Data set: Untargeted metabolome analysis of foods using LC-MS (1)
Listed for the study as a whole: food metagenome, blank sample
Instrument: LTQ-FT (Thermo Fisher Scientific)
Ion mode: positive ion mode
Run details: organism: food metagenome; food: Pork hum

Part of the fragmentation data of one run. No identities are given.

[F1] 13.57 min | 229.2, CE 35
{<69.9, 7> <113.8, 3> <124.0, 6> <126.0, 2> <142.0, 100> <169.9, 20>}

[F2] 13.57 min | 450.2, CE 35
{<269.1, 14> <303.3, 15> <340.7, 13> <344.0, 22> <373.8, 14> <377.4, 13> <388.0, 20> <409.3, 28> <412.8, 19> <414.5, 30> <415.6, 20> <416.6, 42> <419.6, 16> <421.2, 48> <426.0, 44> <430.1, 13> <431.3, 53> <432.2, 13> <433.3, 35> <437.7, 29> <441.4, 100> <443.3, 32>}

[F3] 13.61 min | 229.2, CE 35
{<69.9, 7> <114.0, 2> <124.0, 6> <126.1, 2> <142.0, 100> <169.9, 14> <211.0, 2>}

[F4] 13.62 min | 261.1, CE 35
{<86.0, 10> <130.0, 5> <147.9, 100> <215.1, 4> <225.3, 1> <226.1, 3> <243.0, 33> <244.1, 2>}

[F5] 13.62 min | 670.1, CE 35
{<324.0, 46> <325.1, 84> <403.1, 43> <420.2, 33> <421.2, 54> <483.0, 24> <500.1, 26> <501.0, 100> <518.2, 85> <519.1, 59> <571.2, 44> <572.2, 69> <584.0, 44> <599.7, 21> <611.8, 22> <633.3, 16> <650.2, 22> <651.5, 51> <652.2, 89> <657.1, 16> <660.8, 19> <661.7, 17>}

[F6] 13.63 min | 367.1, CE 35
{<205.0, 100> <206.4, 1> <328.7, 2> <348.5, 2> <349.2, 2>}

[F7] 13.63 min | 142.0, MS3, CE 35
{<70.0, 63> <88.1, 6> <95.9, 8> <113.9, 100>}

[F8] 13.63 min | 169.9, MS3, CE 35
{<95.9, 9> <98.1, 4> <114.2, 41> <124.0, 26> <142.0, 100>}

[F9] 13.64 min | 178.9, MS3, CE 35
{<75.9, 2> <143.9, 2> <161.9, 100>}

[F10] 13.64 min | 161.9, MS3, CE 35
{<116.0, 10> <143.9, 100>}

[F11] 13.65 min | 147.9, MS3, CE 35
{<102.0, 19> <129.9, 100> <130.9, 1>}

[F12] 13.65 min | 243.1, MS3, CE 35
{<85.9, 21> <98.9, 3> <127.4, 3> <130.0, 15> <169.3, 8> <181.1, 1> <215.2, 60> <224.9, 7> <226.0, 100>}

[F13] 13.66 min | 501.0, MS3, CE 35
{<177.0, 2> <209.2, 11> <289.2, 8> <290.9, 3> <307.1, 65> <387.1, 5> <402.2, 2> <403.2, 100> <465.4, 7> <483.0, 95>}

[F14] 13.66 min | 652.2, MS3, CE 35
{<346.3, 14> <356.2, 23> <386.3, 22> <433.1, 39> <483.2, 12> <500.1, 69> <501.1, 63> <516.3, 64> <520.3, 27> <540.0, 44> <541.3, 91> <547.0, 44> <548.7, 73> <554.3, 74> <616.6, 36> <634.4, 100>}

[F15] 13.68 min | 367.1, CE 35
{<156.2, 1> <205.0, 100> <206.0, 1>}

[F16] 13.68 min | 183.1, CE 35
{<111.0, 1> <128.9, 11> <141.9, 3> <146.9, 52> <165.0, 100> <166.0, 11>}

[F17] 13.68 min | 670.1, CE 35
{<307.0, 14> <324.1, 29> <325.0, 44> <346.2, 18> <403.2, 22> <420.3, 21> <421.1, 26> <483.0, 9> <500.4, 27> <501.2, 49> <518.1, 41> <519.1, 41> <520.5, 7> <571.2, 35> <572.1, 44> <597.0, 11> <620.9, 10> <633.3, 7> <636.3, 8> <651.0, 29> <652.1, 100> <661.9, 6>}

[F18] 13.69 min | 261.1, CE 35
{<86.0, 11> <130.0, 4> <147.9, 100> <215.0, 4> <220.0, 2> <226.0, 3> <243.1, 44> <251.5, 2>}

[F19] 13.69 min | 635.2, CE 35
{<291.2, 2> <367.3, 100> <403.3, 3> <416.3, 1> <497.4, 1> <498.5, 1> <506.2, 2> <532.9, 1> <568.6, 3> <570.8, 2> <586.1, 2> <596.6, 2> <599.2, 1> <608.1, 1> <613.0, 1> <617.4, 5> <618.4, 2> <619.4, 2> <626.4, 3>}

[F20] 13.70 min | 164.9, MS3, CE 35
{<68.9, 2> <128.9, 17> <147.0, 100>}

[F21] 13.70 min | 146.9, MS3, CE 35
{<69.0, 100> <103.1, 2> <111.1, 7> <128.1, 2> <129.0, 19>}

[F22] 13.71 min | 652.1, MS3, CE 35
{<307.1, 3> <351.2, 4> <387.0, 3> <483.1, 3> <495.5, 4> <501.1, 29> <516.0, 9> <520.4, 2> <537.4, 15> <540.6, 5> <541.3, 23> <554.3, 8> <607.4, 10> <614.6, 3> <634.1, 100>}

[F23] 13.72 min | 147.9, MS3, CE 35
{<101.9, 13> <104.4, 1> <130.0, 100>}

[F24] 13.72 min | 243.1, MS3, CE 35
{<69.5, 3> <86.0, 25> <118.1, 2> <197.3, 11> <199.4, 16> <215.0, 100> <225.1, 15> <226.1, 92>}

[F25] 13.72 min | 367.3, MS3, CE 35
{<205.0, 100> <277.3, 1> <349.0, 5>}

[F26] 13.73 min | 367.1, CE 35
{<205.0, 100> <206.2, 2>}

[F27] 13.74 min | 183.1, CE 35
{<111.0, 1> <128.9, 10> <141.9, 2> <146.3, 5> <147.0, 41> <164.9, 100> <166.0, 6>}

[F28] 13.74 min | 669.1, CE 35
{<306.9, 13> <324.0, 75> <325.0, 27> <346.2, 26> <402.9, 16> <421.1, 17> <449.2, 19> <483.2, 19> <500.1, 39> <501.1, 100> <506.7, 14> <518.1, 100> <519.0, 42> <540.1, 18> <571.1, 38> <572.1, 51> <589.6, 19> <601.6, 14> <624.3, 17> <634.8, 17> <651.1, 35> <652.1, 79>}

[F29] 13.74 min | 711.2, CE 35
{<236.0, 3> <315.5, 6> <326.4, 10> <345.3, 4> <367.3, 100> <368.1, 5> <442.2, 3> <462.9, 4> <476.6, 3> <508.0, 18> <546.2, 36> <569.0, 9> <575.2, 9> <581.4, 14> <675.6, 17> <694.5, 7> <699.5, 25> <701.5, 20>}

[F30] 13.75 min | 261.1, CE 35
{<86.0, 7> <129.9, 4> <148.0, 100> <215.1, 6> <220.0, 4> <226.0, 3> <229.2, 1> <243.0, 33> <244.2, 2>}

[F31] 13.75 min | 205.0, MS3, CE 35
{<133.4, 100> <155.2, 45> <180.0, 39>}

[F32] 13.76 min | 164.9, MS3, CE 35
{<68.8, 1> <128.9, 23> <147.0, 100>}

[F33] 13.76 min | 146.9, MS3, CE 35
{<68.9, 100> <83.0, 21> <110.8, 7> <115.1, 7> <128.9, 13>}

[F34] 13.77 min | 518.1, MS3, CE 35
{<147.6, 100> <416.5, 57>}

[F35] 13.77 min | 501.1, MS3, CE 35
{<208.8, 16> <307.1, 27> <402.9, 100> <403.6, 33> <465.2, 12> <483.1, 44>}

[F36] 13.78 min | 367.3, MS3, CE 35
{<205.1, 100>}

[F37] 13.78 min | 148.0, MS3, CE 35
{<101.9, 13> <129.9, 100>}

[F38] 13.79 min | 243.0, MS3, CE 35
{<86.0, 30> <109.0, 11> <208.0, 4> <215.2, 100> <225.4, 15> <226.2, 96>}

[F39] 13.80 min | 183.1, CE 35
{<110.9, 1> <129.0, 12> <142.0, 2> <146.8, 51> <164.9, 100> <166.0, 3>}

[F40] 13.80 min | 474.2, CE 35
{<146.9, 4> <183.0, 67> <236.7, 4> <292.2, 23> <322.9, 4> <342.5, 3> <343.2, 3> <344.9, 100> <358.2, 8> <376.2, 8> <382.3, 6> <395.3, 7> <407.3, 9> <409.1, 5> <428.4, 4> <430.3, 6> <438.2, 5> <440.0, 6> <455.6, 7> <456.3, 22> <457.4, 6> <465.2, 11>}

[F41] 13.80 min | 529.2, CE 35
{<185.0, 1> <205.1, 8> <269.0, 2> <347.2, 32> <348.2, 2> <367.2, 100> <368.3, 5> <449.7, 1> <486.1, 2> <510.5, 2> <511.5, 2> <514.1, 2>}

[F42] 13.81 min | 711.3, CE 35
{<344.4, 10> <363.9, 4> <367.2, 100> <382.3, 5> <393.0, 11> <400.4, 6> <434.8, 5> <483.1, 8> <542.4, 13> <545.1, 5> <564.3, 8> <582.4, 6> <595.5, 9> <597.5, 21> <613.4, 4> <616.2, 14> <638.5, 4> <643.1, 11> <653.9, 7> <666.1, 6> <669.4, 13> <700.6, 21>}

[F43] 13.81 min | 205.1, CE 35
{<71.9, 11> <76.0, 3> <84.9, 67> <86.1, 55> <87.2, 16> <90.2, 8> <118.1, 4> <126.3, 24> <129.8, 8> <136.0, 5> <145.1, 41> <146.0, 100> <161.2, 5> <168.7, 11> <177.0, 3> <182.1, 4> <184.6, 14> <187.0, 28> <188.2, 3> <196.7, 20>}

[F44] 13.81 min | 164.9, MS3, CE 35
{<68.9, 2> <100.9, 1> <110.9, 3> <129.0, 27> <146.8, 100>}

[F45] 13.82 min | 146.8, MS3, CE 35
{<69.0, 100> <103.0, 9> <111.0, 11> <128.9, 49>}

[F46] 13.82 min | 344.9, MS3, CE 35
{<194.3, 13> <301.3, 100>}

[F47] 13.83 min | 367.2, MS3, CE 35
{<205.0, 100>}

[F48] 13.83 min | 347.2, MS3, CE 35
{<184.9, 29> <329.1, 100>}

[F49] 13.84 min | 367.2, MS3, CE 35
{<205.0, 100>}

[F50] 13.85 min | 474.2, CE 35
{<165.0, 6> <183.0, 64> <244.5, 8> <292.1, 15> <339.0, 6> <342.2, 9> <344.9, 100> <357.2, 5> <376.1, 19> <383.0, 8> <414.1, 14> <415.9, 8> <420.9, 6> <424.6, 6> <426.0, 13> <427.7, 17> <430.8, 14> <456.2, 12> <457.1, 8> <459.5, 20> <464.9, 8> <465.8, 28>}

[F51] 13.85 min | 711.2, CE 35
{<348.1, 3> <363.1, 6> <367.3, 100> <499.4, 3> <501.7, 4> <540.8, 4> <546.1, 4> <560.7, 3> <575.2, 3> <581.4, 4> <582.1, 3> <597.5, 6> <611.4, 3> <613.2, 7> <628.6, 3> <657.6, 3> <686.8, 3> <687.8, 3> <692.3, 7> <693.7, 9> <702.4, 8> <703.1, 5>}

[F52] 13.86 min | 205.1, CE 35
{<72.0, 4> <84.8, 84> <85.6, 28> <118.2, 4> <144.9, 69> <145.9, 60> <159.1, 29> <176.9, 14> <187.0, 100> <205.0, 3>}

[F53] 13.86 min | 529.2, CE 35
{<205.0, 4> <247.2, 1> <323.8, 1> <347.1, 34> <348.3, 1> <367.1, 100> <368.2, 7> <396.4, 1> <400.2, 3> <406.7, 1> <453.7, 3> <463.2, 1> <464.5, 1> <469.3, 1> <480.0, 4> <480.7, 2> <486.0, 1> <510.7, 4> <511.5, 2> <519.4, 2> <520.2, 2>}

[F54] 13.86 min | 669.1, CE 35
{<324.1, 76> <325.1, 23> <367.3, 10> <402.0, 8> <420.2, 65> <500.0, 27> <501.1, 7> <506.6, 10> <515.4, 6> <517.5, 8> <518.1, 46> <532.8, 5> <540.2, 46> <570.5, 16> <571.3, 100> <583.4, 22> <588.0, 4> <624.5, 8> <626.0, 5> <634.5, 6> <651.1, 31> <654.5, 4>}

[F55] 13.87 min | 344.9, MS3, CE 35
{<183.1, 100> <315.2, 39>}

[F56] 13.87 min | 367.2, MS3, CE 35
{<148.0, 7> <205.1, 100> <339.3, 9>}

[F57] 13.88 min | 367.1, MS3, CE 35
{<205.1, 100>}

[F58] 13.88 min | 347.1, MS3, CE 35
{<96.5, 26> <164.9, 17> <185.0, 45> <249.1, 100> <317.1, 23> <328.9, 43>}

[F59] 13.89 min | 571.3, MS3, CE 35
{<232.2, 2> <300.3, 2> <420.3, 100> <473.0, 2>}

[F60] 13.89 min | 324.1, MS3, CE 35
{<112.0, 84> <195.0, 24> <209.3, 95> <262.5, 13> <280.2, 25> <306.2, 100>}

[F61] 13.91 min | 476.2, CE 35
{<146.9, 6> <164.9, 6> <183.0, 100> <294.0, 2> <325.2, 4> <344.1, 5> <345.0, 29> <347.0, 3> <365.1, 1> <378.0, 1> <391.7, 2> <431.5, 2> <433.1, 2> <457.2, 1> <458.2, 3> <459.1, 2> <464.5, 3> <467.1, 2> <468.1, 1>}

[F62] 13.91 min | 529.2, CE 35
{<205.0, 6> <347.2, 33> <367.2, 100> <368.3, 8> <400.2, 1> <409.3, 1> <440.8, 1> <511.3, 2> <512.5, 1>}

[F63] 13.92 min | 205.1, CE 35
{<60.1, 15> <84.8, 30> <85.9, 54> <129.0, 17> <133.0, 16> <144.8, 70> <145.9, 100> <149.0, 18> <159.0, 23> <177.0, 64> <187.0, 23>}
